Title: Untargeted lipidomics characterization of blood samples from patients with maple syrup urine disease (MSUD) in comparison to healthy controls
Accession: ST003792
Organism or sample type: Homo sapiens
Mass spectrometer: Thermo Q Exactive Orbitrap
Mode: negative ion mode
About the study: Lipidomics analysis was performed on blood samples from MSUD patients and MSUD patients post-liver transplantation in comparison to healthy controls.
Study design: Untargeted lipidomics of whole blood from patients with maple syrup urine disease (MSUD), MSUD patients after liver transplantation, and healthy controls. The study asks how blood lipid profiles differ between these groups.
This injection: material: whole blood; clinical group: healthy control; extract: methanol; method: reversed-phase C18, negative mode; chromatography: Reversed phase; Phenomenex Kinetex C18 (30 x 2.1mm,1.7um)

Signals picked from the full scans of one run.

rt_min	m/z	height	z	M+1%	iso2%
1.40	534.985	4.6e4	-	-	-
1.40	506.990	3.3e4	-	-	-
1.40	297.125	1.8e4	-	-	-
1.40	442.994	1.7e4	-	-	-
1.40	309.153	1.7e4	-	-	-
1.40	392.977	1.2e4	-	-	-
1.40	433.296	9.9e3	-	-	-
1.40	182.921	8.2e3	-	-	-
1.40	289.130	6.0e3	-	-	-
1.40	201.017	5.4e3	-	-	-
1.40	201.021	1.0e4	-	-	-
1.40	476.227	5.5e3	-	-	-
1.41	150.066	3.3e4	-	-	-
1.41	255.247	1.0e4	-	-	-
1.41	653.536	6.8e3	-	-	-
1.41	179.070	6.3e3	-	-	-
1.41	255.160	6.1e3	-	-	-
1.41	251.165	5.3e3	-	-	-
1.41	178.050	5.2e3	-	-	-
1.41	482.756	7.1e3	-	-	-
1.41	255.088	5.9e3	-	-	-
1.42	363.254	3.0e4	1	26	-
1.42	317.977	1.4e4	-	-	-
1.42	141.055	7.2e3	-	-	-
1.42	162.930	7.0e3	-	-	-
1.42	201.015	6.5e3	-	-	-
1.42	329.161	6.3e3	-	-	-
1.42	523.364	6.2e3	-	-	-
1.42	285.135	6.1e3	-	-	-
1.42	194.082	5.9e3	-	-	-
1.42	269.104	5.4e3	-	-	-
1.43	223.170	8.2e4	-	-	-
1.43	491.338	1.4e4	-	-	-
1.43	180.923	1.3e4	-	-	-
1.43	167.143	8.3e3	-	-	-
1.43	329.234	8.2e3	-	-	-
1.43	174.001	7.5e3	-	-	-
1.43	433.333	6.1e3	-	-	-
1.43	267.172	5.4e3	-	-	-
1.44	618.342	3.0e4	1	35	-
1.44	307.159	1.0e4	-	-	-
1.44	239.202	8.7e3	-	-	-
1.44	134.864	6.5e3	-	-	-
1.44	295.228	2.1e5	1	20	-
1.44	431.317	6.0e4	1	30	-
1.44	255.247	1.2e4	-	-	-
1.44	512.960	1.1e4	-	-	-
1.44	483.261	7.1e3	-	-	-
1.44	205.123	7.0e3	-	-	-
1.44	680.035	6.9e3	-	-	-
1.44	220.996	6.2e3	-	-	-
1.45	202.029	2.3e4	-	-	-
1.45	146.071	6.3e3	-	-	-
1.45	140.034	6.2e3	-	-	-
1.45	195.077	5.8e3	-	-	-
1.46	429.301	1.3e5	1	31	-
1.46	339.254	3.4e4	1	31	-
1.46	516.273	1.9e4	-	-	-
1.46	489.322	1.8e4	-	-	-
1.46	505.177	9.0e3	-	-	-
1.46	255.124	8.6e3	-	-	-
1.46	161.913	7.3e3	-	-	-
1.46	145.061	5.9e3	-	-	-
1.46	142.086	5.6e3	-	-	-
1.46	288.182	5.2e3	-	-	-
1.47	476.193	9.7e3	-	-	-
1.47	261.135	5.8e3	-	-	-
1.47	376.226	1.8e5	1	21	-
1.47	421.156	1.3e5	1	21	41
1.47	448.174	1.1e5	-	-	-
1.47	431.184	1.1e5	-	-	-
1.47	247.170	6.3e4	1	14	-
1.47	385.179	4.6e4	-	-	-
1.47	355.168	3.8e4	1	19	-
1.47	485.104	2.5e4	-	-	-
1.47	201.061	1.1e4	-	-	-
1.47	375.254	1.0e4	-	-	-
1.47	154.097	6.5e3	-	-	-
1.47	339.327	5.6e3	-	-	-
1.48	525.665	3.5e4	-	-	-
1.48	238.969	2.5e4	-	-	-
1.48	200.858	1.5e4	-	-	-
1.48	255.222	1.3e4	-	-	-
1.48	237.916	7.6e3	-	-	-
1.48	152.034	6.8e3	-	-	-
1.48	545.162	6.3e3	-	-	-
1.50	239.165	9.9e3	-	-	-
1.51	432.193	6.7e4	1	28	-
1.51	360.193	1.6e4	-	-	-
1.51	379.156	1.4e4	-	-	-
1.51	325.239	1.4e4	-	-	-
1.51	387.254	1.3e4	-	-	-
1.51	278.188	1.1e4	-	-	-
1.51	283.192	9.6e3	-	-	-
1.52	1123.430	5.3e4	-	-	-
1.52	998.381	5.3e4	-	-	-
1.52	1123.054	3.8e4	2	122	-
1.52	1265.911	3.4e4	-	-	-
1.52	513.665	3.4e4	2	41	-
1.52	1265.626	3.2e4	-	-	-
1.52	1107.296	3.1e4	-	-	-
1.52	1265.480	3.0e4	-	-	-
1.52	337.133	2.1e4	-	-	-
1.52	315.254	2.1e4	-	-	-
1.52	281.241	1.6e4	-	-	-
1.52	885.637	1.5e4	-	-	-
1.52	430.296	1.3e4	-	-	-
1.52	455.338	1.3e4	-	-	-
1.52	317.212	1.2e4	-	-	-
1.52	204.026	1.1e4	-	-	-
1.52	437.328	9.1e3	-	-	-
1.53	225.186	1.3e5	1	14	-
1.53	459.203	9.7e4	1	35	-
1.53	1284.064	8.3e4	-	-	-
1.53	1284.348	7.3e4	-	-	-
1.53	1284.206	7.1e4	-	-	-
1.53	1123.179	6.8e4	2	69	-
1.53	1283.920	6.8e4	-	-	-
1.53	1123.304	6.5e4	-	-	-
1.53	1283.776	5.7e4	1	27	-
1.53	449.174	5.6e4	-	-	-
1.53	1284.491	5.3e4	-	-	-
1.53	998.270	4.7e4	3	129	-
1.53	1123.806	3.7e4	-	-	-
1.53	1476.565	3.5e4	-	-	-
1.53	898.442	3.4e4	-	-	-
1.53	1283.635	3.3e4	1	85	-
1.53	898.643	3.1e4	-	-	-
1.53	1266.057	3.0e4	-	-	-
1.53	998.159	2.6e4	3	279	-
1.53	428.302	2.6e4	-	-	-
1.53	1123.931	2.3e4	-	-	-
1.53	898.342	2.3e4	-	-	-
1.53	1497.578	2.1e4	3	390	-
1.53	1266.199	2.1e4	-	-	-
1.53	1107.171	1.9e4	-	-	-
1.53	984.041	1.8e4	3	151	-
1.53	1477.399	1.7e4	-	-	-
1.53	1107.922	1.4e4	-	-	-
1.53	375.291	1.4e4	-	-	-
1.53	279.124	1.1e4	-	-	-
1.53	253.145	9.8e3	-	-	-
1.53	160.973	9.2e3	-	-	-
1.53	539.119	8.7e3	-	-	-
1.53	255.160	7.7e3	-	-	-
1.53	1497.744	4.2e4	3	216	-
1.53	998.716	3.6e4	-	-	-
1.53	1265.768	3.2e4	-	-	-
1.53	1476.898	2.7e4	-	-	-
1.53	305.173	2.3e4	-	-	-
1.53	343.228	2.2e4	-	-	-
1.53	898.242	2.2e4	2	128	-
1.53	999.050	2.1e4	-	-	-
1.53	513.122	1.7e4	-	-	-
1.53	163.075	9.8e3	-	-	-
1.53	224.085	9.4e3	-	-	-
1.53	243.087	8.4e3	-	-	-
1.53	134.864	8.4e3	-	-	-
1.54	293.212	9.8e4	1	22	-
1.54	1107.422	3.4e4	-	-	-
1.54	407.280	2.8e4	-	-	-
1.54	1476.733	2.8e4	2	103	-
1.54	284.223	2.4e4	-	-	-
1.54	557.129	9.4e3	-	-	-
1.54	494.289	9.3e3	-	-	-
1.54	271.192	9.2e3	-	-	-
1.55	598.373	1.8e4	-	-	-
1.55	341.109	8.9e3	-	-	-
1.55	275.114	8.7e3	-	-	-
1.55	483.369	1.3e4	-	-	-
1.55	246.981	1.0e4	-	-	-
1.56	211.170	1.8e5	1	12	-
1.56	203.022	1.3e5	-	-	-
1.56	236.977	3.2e4	-	-	-
1.56	270.216	2.2e4	-	-	-
1.56	313.156	1.6e4	-	-	-
1.56	490.892	9.5e3	-	-	-
1.56	226.121	8.6e3	-	-	-
1.57	479.338	4.1e4	1	30	-
1.57	659.143	3.0e4	1	44	-
1.57	507.320	2.3e4	-	-	-
1.57	364.226	1.9e4	-	-	-
1.57	488.895	1.0e4	-	-	-
1.57	186.157	9.6e3	-	-	-
1.57	231.124	7.1e3	-	-	-
1.58	365.032	9.2e3	-	-	-
1.58	240.968	8.1e3	-	-	-
1.59	202.029	2.2e4	-	-	-
1.59	255.124	9.5e3	-	-	-
1.59	261.098	9.2e3	-	-	-
1.60	1240.482	9.9e4	-	-	-
1.60	1085.171	9.9e4	-	-	-
1.60	1240.625	9.2e4	-	-	-
1.60	1240.196	8.2e4	-	-	-
1.60	277.184	7.1e4	-	-	-
1.60	1085.045	5.9e4	2	87	-
1.60	1222.187	5.4e4	-	-	-
1.60	964.818	4.9e4	-	-	-
1.60	1069.039	4.9e4	2	82	-
1.60	1085.797	4.3e4	-	-	-
